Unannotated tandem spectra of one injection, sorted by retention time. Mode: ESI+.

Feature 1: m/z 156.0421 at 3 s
mz:72.9378 | ab:33
mz:74.0972 | ab:18
mz:90.9484 | ab:11
mz:108.9589 | ab:4
mz:113.9640 | ab:46
mz:114.9672 | ab:2
mz:115.9640 | ab:3
mz:130.0636 | ab:12
mz:131.9745 | ab:25
mz:156.0422 | ab:100

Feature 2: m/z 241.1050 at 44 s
mz:58.8884 | ab:5
mz:70.0659 | ab:7
mz:84.0812 | ab:9
mz:110.0599 | ab:7
mz:192.0635 | ab:8
mz:195.0222 | ab:8
mz:224.0928 | ab:9
mz:241.1037 | ab:100

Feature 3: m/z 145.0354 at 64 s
mz:56.9657 | ab:2
mz:72.0816 | ab:2
mz:84.9604 | ab:12
mz:97.0082 | ab:7
mz:102.9707 | ab:2
mz:117.0704 | ab:2
mz:118.0654 | ab:9
mz:122.0195 | ab:100
mz:145.0355 | ab:6

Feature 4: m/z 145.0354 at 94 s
mz:56.9657 | ab:2
mz:84.9605 | ab:10
mz:97.0082 | ab:8
mz:102.9709 | ab:2
mz:121.9666 | ab:2
mz:122.0196 | ab:100
mz:145.0357 | ab:5

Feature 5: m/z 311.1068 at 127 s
mz:51.9569 | ab:5
mz:55.0549 | ab:5
mz:62.9631 | ab:5
mz:101.0606 | ab:9
mz:211.0540 | ab:28
mz:214.8626 | ab:6
mz:305.7406 | ab:7
mz:311.1062 | ab:100

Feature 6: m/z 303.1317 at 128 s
mz:72.0814 | ab:14
mz:86.0974 | ab:7
mz:143.1178 | ab:15
mz:171.1133 | ab:9
mz:186.0916 | ab:9
mz:258.1112 | ab:6
mz:303.1317 | ab:100

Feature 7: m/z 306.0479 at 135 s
mz:70.0661 | ab:6
mz:84.0813 | ab:5
mz:122.0602 | ab:5
mz:140.8715 | ab:5
mz:228.1601 | ab:9
mz:246.1707 | ab:9
mz:258.0451 | ab:14
mz:291.0235 | ab:18
mz:306.0475 | ab:100

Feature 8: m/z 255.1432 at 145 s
mz:83.0221 | ab:5
mz:140.0426 | ab:4
mz:167.0355 | ab:5
mz:195.1112 | ab:19
mz:209.0761 | ab:4
mz:255.1430 | ab:100

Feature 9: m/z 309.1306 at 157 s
mz:70.0658 | ab:7
mz:83.0861 | ab:6
mz:84.0816 | ab:12
mz:85.9193 | ab:4
mz:139.0505 | ab:16
mz:150.0783 | ab:8
mz:290.7511 | ab:5
mz:291.1200 | ab:14
mz:291.1518 | ab:5
mz:309.1322 | ab:100

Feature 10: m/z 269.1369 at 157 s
mz:86.0969 | ab:8
mz:93.0703 | ab:9
mz:121.1011 | ab:7
mz:145.1017 | ab:10
mz:147.1166 | ab:6
mz:159.1168 | ab:8
mz:185.1344 | ab:7
mz:205.1441 | ab:7
mz:251.1797 | ab:16
mz:269.1361 | ab:100

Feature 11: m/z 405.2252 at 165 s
mz:86.0969 | ab:3
mz:387.2144 | ab:4
mz:405.2268 | ab:100

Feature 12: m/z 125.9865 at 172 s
mz:55.0551 | ab:19
mz:55.9353 | ab:2
mz:56.9657 | ab:10
mz:79.0548 | ab:3
mz:81.0708 | ab:3
mz:83.0863 | ab:10
mz:84.0451 | ab:5
mz:84.9604 | ab:100
mz:102.9708 | ab:27
mz:120.9811 | ab:15

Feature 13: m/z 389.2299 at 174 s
mz:69.0170 | ab:5
mz:72.0817 | ab:6
mz:78.0776 | ab:5
mz:84.0814 | ab:7
mz:86.0970 | ab:11
mz:111.0762 | ab:5
mz:241.1189 | ab:6
mz:344.7875 | ab:7
mz:371.2229 | ab:7
mz:389.2305 | ab:100

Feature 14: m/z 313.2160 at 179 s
mz:81.0708 | ab:18
mz:105.0704 | ab:24
mz:119.0861 | ab:14
mz:149.0598 | ab:100
mz:157.1015 | ab:14
mz:249.1636 | ab:35
mz:253.1948 | ab:14
mz:267.1745 | ab:24
mz:295.2067 | ab:23
mz:313.2136 | ab:69

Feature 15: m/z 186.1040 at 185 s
mz:56.9657 | ab:6
mz:84.9597 | ab:4
mz:131.0851 | ab:7
mz:143.0857 | ab:5
mz:145.1018 | ab:7
mz:162.0553 | ab:8
mz:163.0574 | ab:6
mz:163.1145 | ab:5
mz:183.0734 | ab:5
mz:186.1039 | ab:100

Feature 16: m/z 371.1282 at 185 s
mz:84.0815 | ab:7
mz:126.0913 | ab:3
mz:148.0758 | ab:12
mz:166.0863 | ab:100
mz:197.1320 | ab:4
mz:246.1130 | ab:4
mz:273.1584 | ab:5
mz:291.1706 | ab:10
mz:353.1044 | ab:4
mz:353.2474 | ab:6

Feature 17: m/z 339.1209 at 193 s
mz:84.0812 | ab:3
mz:126.0914 | ab:1
mz:186.1037 | ab:4
mz:214.1342 | ab:2
mz:259.1325 | ab:4
mz:276.1949 | ab:3
mz:321.1161 | ab:3
mz:321.1676 | ab:2
mz:321.2214 | ab:1
mz:339.1199 | ab:100

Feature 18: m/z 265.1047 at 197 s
mz:81.0707 | ab:8
mz:84.0817 | ab:8
mz:107.0861 | ab:8
mz:131.0861 | ab:10
mz:151.1124 | ab:7
mz:183.1159 | ab:8
mz:219.1031 | ab:7
mz:219.1388 | ab:8
mz:222.0579 | ab:7
mz:265.1038 | ab:100

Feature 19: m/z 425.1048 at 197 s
mz:200.0595 | ab:9
mz:236.0600 | ab:16
mz:254.0701 | ab:86
mz:272.0807 | ab:17
mz:343.1327 | ab:22
mz:361.1435 | ab:100
mz:362.1445 | ab:7
mz:379.1528 | ab:46
mz:407.2049 | ab:7
mz:407.2542 | ab:6

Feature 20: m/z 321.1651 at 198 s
mz:83.0863 | ab:11
mz:107.0862 | ab:11
mz:150.0914 | ab:11
mz:159.1161 | ab:11
mz:165.0908 | ab:11
mz:168.1021 | ab:11
mz:195.1203 | ab:10
mz:196.0968 | ab:21
mz:275.1743 | ab:10
mz:321.1685 | ab:100

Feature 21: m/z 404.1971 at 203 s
mz:130.0412 | ab:4
mz:133.1016 | ab:3
mz:148.0734 | ab:26
mz:184.0718 | ab:4
mz:202.0840 | ab:100
mz:203.0886 | ab:6
mz:206.1192 | ab:5
mz:229.1598 | ab:5
mz:327.1678 | ab:39
mz:385.2415 | ab:4

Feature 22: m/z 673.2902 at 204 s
mz:83.0863 | ab:3
mz:126.0914 | ab:3
mz:180.1024 | ab:3
mz:271.1433 | ab:4
mz:285.1615 | ab:9
mz:343.1655 | ab:43
mz:344.1730 | ab:100
mz:345.1779 | ab:10
mz:548.2050 | ab:5
mz:673.2905 | ab:7

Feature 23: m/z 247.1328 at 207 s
mz:99.0445 | ab:42
mz:101.0602 | ab:20
mz:119.0860 | ab:20
mz:133.0649 | ab:23
mz:159.1171 | ab:25
mz:185.0963 | ab:27
mz:187.1118 | ab:66
mz:201.1275 | ab:55
mz:229.1225 | ab:100
mz:247.1314 | ab:54

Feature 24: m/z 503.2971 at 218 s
mz:57.0001 | ab:6
mz:70.0659 | ab:7
mz:81.0710 | ab:7
mz:107.0859 | ab:7
mz:180.1026 | ab:18
mz:199.1084 | ab:17
mz:227.0556 | ab:7
mz:283.9693 | ab:7
mz:338.1328 | ab:7
mz:503.2943 | ab:100

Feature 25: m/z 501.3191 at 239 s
mz:95.0856 | ab:45
mz:123.0799 | ab:50
mz:133.1014 | ab:53
mz:148.0606 | ab:100
mz:216.8663 | ab:47
mz:219.8313 | ab:43
mz:226.9708 | ab:60
mz:351.6925 | ab:45
mz:359.3282 | ab:48

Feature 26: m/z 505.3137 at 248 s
mz:81.0706 | ab:9
mz:84.0810 | ab:5
mz:93.9698 | ab:4
mz:133.1011 | ab:7
mz:145.1009 | ab:5
mz:157.1020 | ab:5
mz:256.1702 | ab:6
mz:443.3117 | ab:8
mz:483.2301 | ab:10
mz:505.3138 | ab:100

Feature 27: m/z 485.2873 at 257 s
mz:81.0709 | ab:48
mz:107.0858 | ab:53
mz:109.1019 | ab:73
mz:119.0860 | ab:66
mz:121.1014 | ab:57
mz:133.1010 | ab:49
mz:161.1328 | ab:97
mz:175.1492 | ab:53
mz:180.1014 | ab:100
mz:467.2796 | ab:95

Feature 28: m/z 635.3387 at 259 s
mz:140.0685 | ab:40
mz:148.0737 | ab:20
mz:180.1027 | ab:7
mz:202.0840 | ab:45
mz:204.0627 | ab:16
mz:206.0792 | ab:24
mz:327.1682 | ab:19
mz:331.1625 | ab:100
mz:359.7019 | ab:8
mz:464.6949 | ab:9

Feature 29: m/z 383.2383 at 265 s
mz:81.0704 | ab:7
mz:93.0705 | ab:8
mz:95.0856 | ab:7
mz:107.0859 | ab:7
mz:119.0858 | ab:6
mz:147.1171 | ab:7
mz:171.1169 | ab:12
mz:321.2032 | ab:6
mz:365.2846 | ab:8
mz:383.2412 | ab:100

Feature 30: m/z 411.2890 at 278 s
mz:81.0706 | ab:14
mz:95.0862 | ab:21
mz:109.1016 | ab:15
mz:113.0964 | ab:15
mz:119.0858 | ab:19
mz:157.1013 | ab:19
mz:159.1171 | ab:22
mz:197.1326 | ab:17
mz:393.2802 | ab:17
mz:411.2870 | ab:100

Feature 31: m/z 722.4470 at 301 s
mz:140.0679 | ab:4
mz:168.1022 | ab:7
mz:180.1019 | ab:100
mz:181.1056 | ab:4
mz:287.1727 | ab:5
mz:293.1880 | ab:6
mz:305.1857 | ab:27
mz:430.2697 | ab:37
mz:431.2737 | ab:5
mz:655.8993 | ab:4

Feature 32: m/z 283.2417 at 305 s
mz:95.0863 | ab:10
mz:109.1017 | ab:12
mz:131.0862 | ab:10
mz:133.1019 | ab:11
mz:135.1172 | ab:10
mz:147.1174 | ab:12
mz:161.1329 | ab:10
mz:173.1328 | ab:8
mz:187.1483 | ab:12
mz:283.2416 | ab:100

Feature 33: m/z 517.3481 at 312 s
mz:83.0504 | ab:4
mz:107.0855 | ab:5
mz:132.9700 | ab:6
mz:227.1428 | ab:6
mz:347.2591 | ab:7
mz:375.9994 | ab:5
mz:517.3552 | ab:100

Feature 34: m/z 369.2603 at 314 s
mz:81.0706 | ab:7
mz:121.1017 | ab:5
mz:133.1012 | ab:6
mz:159.1168 | ab:11
mz:161.1326 | ab:9
mz:323.1508 | ab:6
mz:345.1725 | ab:6
mz:363.1857 | ab:7
mz:364.1878 | ab:17
mz:369.2606 | ab:100

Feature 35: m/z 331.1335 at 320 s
mz:81.0703 | ab:3
mz:267.1743 | ab:4
mz:273.8415 | ab:2
mz:283.1304 | ab:100
mz:284.1337 | ab:9
mz:285.1386 | ab:2
mz:285.1839 | ab:5
mz:306.9809 | ab:2
mz:331.1337 | ab:58

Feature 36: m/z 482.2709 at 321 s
mz:53.9683 | ab:3
mz:81.0712 | ab:5
mz:95.0861 | ab:5
mz:214.2523 | ab:5
mz:284.8604 | ab:5
mz:362.2657 | ab:14
mz:482.2662 | ab:100

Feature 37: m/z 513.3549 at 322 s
mz:273.1833 | ab:5
mz:329.2451 | ab:7
mz:345.2405 | ab:11
mz:361.2350 | ab:8
mz:413.2385 | ab:5
mz:413.2990 | ab:6
mz:431.2488 | ab:6
mz:449.2574 | ab:6
mz:467.2707 | ab:6
mz:513.3596 | ab:100

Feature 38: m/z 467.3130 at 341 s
mz:56.0725 | ab:4
mz:75.0270 | ab:6
mz:104.1076 | ab:11
mz:120.0136 | ab:4
mz:145.1017 | ab:4
mz:184.0728 | ab:8
mz:275.7004 | ab:5
mz:308.1515 | ab:5
mz:447.9553 | ab:5
mz:467.3150 | ab:100

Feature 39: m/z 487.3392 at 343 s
mz:81.0704 | ab:69
mz:109.1014 | ab:100
mz:119.0856 | ab:66
mz:230.7681 | ab:52
mz:239.7396 | ab:50
mz:282.1442 | ab:52
mz:285.1839 | ab:57
mz:341.0719 | ab:55
mz:366.7247 | ab:61
mz:374.2142 | ab:64

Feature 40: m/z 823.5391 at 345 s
mz:395.2242 | ab:6
mz:413.2354 | ab:39
mz:431.2473 | ab:52
mz:432.2495 | ab:6
mz:447.2451 | ab:7
mz:448.2463 | ab:11
mz:449.2576 | ab:100
mz:450.2592 | ab:11
mz:467.2676 | ab:23
mz:468.2726 | ab:6

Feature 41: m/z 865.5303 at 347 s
mz:80.9485 | ab:100
mz:82.9456 | ab:16
mz:435.2460 | ab:5
mz:437.2628 | ab:18
mz:473.2411 | ab:30
mz:474.2450 | ab:8
mz:614.2667 | ab:5
mz:716.4622 | ab:5

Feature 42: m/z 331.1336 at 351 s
mz:81.0703 | ab:6
mz:109.1016 | ab:6
mz:203.1077 | ab:6
mz:267.1741 | ab:12
mz:271.2071 | ab:7
mz:285.1840 | ab:8
mz:331.1335 | ab:100

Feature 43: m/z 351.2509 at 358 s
mz:68.0713 | ab:7
mz:75.9529 | ab:6
mz:95.0861 | ab:8
mz:334.3135 | ab:7
mz:351.2499 | ab:100

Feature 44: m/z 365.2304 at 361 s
mz:61.0032 | ab:5
mz:67.0554 | ab:5
mz:93.0707 | ab:5
mz:159.1169 | ab:7
mz:163.1502 | ab:6
mz:199.8226 | ab:5
mz:224.0996 | ab:6
mz:289.2986 | ab:6
mz:328.1810 | ab:6
mz:365.2304 | ab:100

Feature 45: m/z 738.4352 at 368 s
mz:76.0223 | ab:31
mz:83.8882 | ab:8
mz:105.9848 | ab:8
mz:151.0755 | ab:34
mz:162.0221 | ab:44
mz:179.0485 | ab:85
mz:191.1067 | ab:13
mz:233.0591 | ab:16
mz:308.0916 | ab:100
mz:309.0927 | ab:11

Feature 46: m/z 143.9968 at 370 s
mz:56.9656 | ab:16
mz:79.0185 | ab:84
mz:80.0164 | ab:7
mz:84.9604 | ab:100
mz:88.0237 | ab:85
mz:102.9706 | ab:25
mz:120.9811 | ab:17
mz:121.9664 | ab:39
mz:122.0196 | ab:59
mz:134.0129 | ab:7

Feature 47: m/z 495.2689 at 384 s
mz:90.9769 | ab:4
mz:95.0864 | ab:4
mz:155.0194 | ab:3
mz:253.2713 | ab:3
mz:375.3842 | ab:4
mz:398.7349 | ab:4
mz:422.7738 | ab:4
mz:427.2821 | ab:100
mz:427.3376 | ab:6
mz:428.2852 | ab:12

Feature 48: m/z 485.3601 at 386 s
mz:80.9484 | ab:16
mz:252.1592 | ab:3
mz:427.2823 | ab:10
mz:485.3633 | ab:100

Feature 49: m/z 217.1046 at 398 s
mz:54.9857 | ab:6
mz:80.9484 | ab:15
mz:81.0707 | ab:7
mz:109.1018 | ab:9
mz:121.1016 | ab:12
mz:157.0266 | ab:14
mz:177.1590 | ab:7
mz:181.1510 | ab:7
mz:217.1044 | ab:100

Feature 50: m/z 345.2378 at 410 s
mz:66.9351 | ab:2
mz:76.0399 | ab:13
mz:111.8510 | ab:3
mz:152.8551 | ab:2
mz:345.2376 | ab:100

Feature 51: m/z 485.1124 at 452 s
mz:173.8457 | ab:5
mz:178.0399 | ab:4
mz:267.2115 | ab:5
mz:485.1133 | ab:100

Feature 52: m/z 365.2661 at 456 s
mz:97.0874 | ab:4
mz:204.8369 | ab:5
mz:302.8013 | ab:5
mz:361.6571 | ab:5
mz:365.2669 | ab:100

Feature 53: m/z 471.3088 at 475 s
mz:59.9370 | ab:6
mz:80.9485 | ab:100
mz:238.2283 | ab:7
mz:239.8870 | ab:6
mz:252.2103 | ab:7
mz:376.3443 | ab:6
mz:471.3067 | ab:59

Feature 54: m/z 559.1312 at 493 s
mz:57.6236 | ab:6
mz:61.2799 | ab:6
mz:62.3494 | ab:6
mz:71.3935 | ab:5
mz:139.9203 | ab:7
mz:150.4707 | ab:6
mz:170.4308 | ab:7
mz:559.1322 | ab:100

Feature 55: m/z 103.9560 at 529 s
mz:58.0659 | ab:35
mz:62.9299 | ab:100
mz:65.9204 | ab:3

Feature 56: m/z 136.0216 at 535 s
mz:95.0612 | ab:7
mz:107.0855 | ab:5
mz:109.0766 | ab:10
mz:116.0752 | ab:4
mz:136.0218 | ab:100

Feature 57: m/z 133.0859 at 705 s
mz:51.9409 | ab:5
mz:62.9300 | ab:7
mz:64.9280 | ab:100
mz:86.0971 | ab:5
mz:89.0031 | ab:7
mz:89.0604 | ab:41
mz:98.0077 | ab:11
mz:105.9542 | ab:8
mz:123.9646 | ab:97
mz:133.0854 | ab:9

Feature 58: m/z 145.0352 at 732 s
mz:84.9604 | ab:15
mz:97.0082 | ab:8
mz:102.9708 | ab:4
mz:104.0092 | ab:2
mz:121.9665 | ab:12
mz:122.0196 | ab:100
mz:145.0353 | ab:5

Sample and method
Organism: Rattus norvegicus
Instrument: Q Exactive
Extract: methanol-water methanol-water (1:1)
Treatment: prebiotic diet (GOS and polydextrose)
Method: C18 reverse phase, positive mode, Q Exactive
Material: feces
Latitude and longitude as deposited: 42.06 N, 87.67 W
Strain: Sprague Dawley
Time: time point 2
Project: ONR Primary - Stool and Plasma
Tags: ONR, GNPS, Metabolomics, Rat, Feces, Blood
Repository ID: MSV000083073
